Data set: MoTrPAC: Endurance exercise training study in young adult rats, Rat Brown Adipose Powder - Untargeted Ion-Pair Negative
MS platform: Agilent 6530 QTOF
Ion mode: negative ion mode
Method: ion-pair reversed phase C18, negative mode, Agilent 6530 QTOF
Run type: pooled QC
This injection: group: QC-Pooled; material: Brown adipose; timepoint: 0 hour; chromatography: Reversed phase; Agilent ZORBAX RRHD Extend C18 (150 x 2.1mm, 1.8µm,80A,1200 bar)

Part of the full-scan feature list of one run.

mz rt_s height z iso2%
980.018 34 3.4e5 1 5
982.992 34 5.4e4 1 -
1037.931 34 4.7e4 1 -
955.971 34 2.1e4 - -
116.929 53 1.4e4 - -
766.996 60 1.2e4 - -
602.984 60 1.1e4 - -
704.977 61 1.7e4 - -
622.978 61 1.4e4 - -
485.025 64 1.0e5 - -
567.031 64 8.2e4 1 -
1138.934 66 3.9e4 - -
1073.910 66 1.5e4 - -
141.022 67 3.2e5 1 1
156.996 67 7.1e4 1 8
59.016 67 5.6e4 - -
697.954 67 3.6e4 - -
502.994 67 2.7e4 - -
1124.951 67 1.5e4 - -
615.066 67 1.2e4 - -
779.079 68 2.0e4 - -
517.086 68 1.3e4 - -
959.063 68 1.2e4 - -
322.010 68 1.2e4 - -
146.082 73 3.6e4 - -
239.077 73 1.2e4 - -
145.062 74 9.7e4 1 -
316.117 74 5.9e4 - -
179.056 74 2.8e4 - -
285.112 74 2.7e4 - -
477.222 74 2.3e4 - -
214.049 74 2.3e4 - -
242.080 74 2.3e4 - -
104.035 74 1.7e4 - -
131.046 74 1.5e4 - -
325.126 74 1.1e4 - -
361.138 74 1.0e4 - -
381.111 75 1.8e5 1 7
410.128 75 9.0e4 - -
402.165 75 2.6e4 - -
535.142 75 1.1e4 - -
749.081 76 9.4e4 1 32
631.139 76 8.5e4 - -
624.066 76 7.9e4 1 27
756.154 76 7.5e4 - -
881.167 76 6.5e4 - -
999.109 76 6.0e4 - -
1006.182 76 5.5e4 - -
506.124 76 3.9e4 - -
660.157 76 3.9e4 - -
785.172 76 2.4e4 - -
910.187 76 2.0e4 - -
883.166 76 1.8e4 - -
758.153 76 1.7e4 - -
589.092 76 1.7e4 - -
633.136 76 1.4e4 - -
124.008 77 3.2e5 1 5
249.022 77 1.7e5 1 10
499.052 77 1.3e5 1 22
874.096 77 9.0e4 1 37
79.958 77 3.0e4 - -
374.037 77 1.7e4 - -
630.121 78 8.9e4 - -
505.106 78 8.1e4 - -
755.135 78 4.7e4 - -
886.204 78 4.4e4 - -
880.150 78 4.4e4 - -
637.191 78 3.2e4 - -
887.219 78 3.1e4 - -
432.130 78 2.8e4 1 7
762.207 78 2.4e4 - -
1012.236 78 1.9e4 - -
661.105 78 1.6e4 - -
792.174 78 1.2e4 - -
286.061 79 9.0e4 1 7
636.176 79 6.5e4 - -
511.161 79 5.0e4 1 14
411.075 79 4.5e4 1 10
892.260 79 2.5e4 1 -
380.092 79 2.5e4 - -
667.159 79 2.3e4 - -
761.190 79 2.1e4 - -
767.245 79 1.3e4 - -
643.248 79 1.3e4 - -
364.093 79 1.3e4 1 -
768.261 79 1.3e4 - -
779.355 80 9.7e4 1 11
387.165 80 2.2e4 1 -
648.285 80 2.2e4 - -
386.147 80 1.5e4 - -
773.299 80 1.5e4 1 -
517.216 80 1.3e4 1 -
905.385 80 1.0e4 - -
261.132 80 1.0e4 - -
88.041 81 6.4e4 1 -
130.063 81 5.0e4 1 -
595.317 81 1.9e4 - -
851.401 81 1.9e4 - -
452.138 81 1.5e4 1 -
589.263 81 1.1e4 - -
